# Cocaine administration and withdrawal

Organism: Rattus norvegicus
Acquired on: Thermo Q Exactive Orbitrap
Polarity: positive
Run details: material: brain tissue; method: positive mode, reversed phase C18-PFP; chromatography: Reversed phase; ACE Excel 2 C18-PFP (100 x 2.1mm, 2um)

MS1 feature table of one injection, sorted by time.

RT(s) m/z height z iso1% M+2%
186 139.2 5.1e5 1 12 -
186 976.1 2.6e5 - - -
186 170.9 1.4e5 - - -
186 234.1 2.6e6 1 12 2
186 822.9 2.8e5 - - -
186 449.6 2.8e5 1 13 -
186 662.4 1.6e5 1 56 -
186 267.1 1.5e5 1 23 13
187 217.1 1.6e6 1 12 3
187 811.3 5.9e5 - - -
187 822.6 2.9e5 - - -
187 810.3 2.1e5 - - -
187 662.7 2.1e5 1 9 -
187 239.2 1.8e5 1 14 -
187 727.0 1.7e5 - - -
187 684.4 1.4e5 - - -
187 758.0 2.0e6 - - -
187 606.6 6.9e5 - - -
187 649.4 1.4e5 - - -
188 752.2 4.1e5 - - -
188 757.1 1.5e5 - - -
188 694.8 1.4e5 - - -
188 894.9 2.1e5 1 15 17
188 960.1 1.5e5 - - -
188 597.0 1.2e5 - - -
188 716.2 2.8e5 - - -
189 95.9 4.1e5 - - -
189 720.1 3.4e5 1 21 -
189 959.6 1.8e5 1 43 -
191 520.3 3.2e5 1 23 8
191 601.7 1.9e5 1 25 16
191 902.0 6.3e5 - - -
191 721.8 5.8e5 - - -
191 95.4 1.2e5 - - -
191 762.8 2.0e5 - - -
192 763.5 1.6e5 1 17 -
193 719.0 6.9e5 - - -
193 898.7 3.0e5 1 21 -
193 599.4 2.1e5 - - -
193 898.3 4.3e5 1 15 -
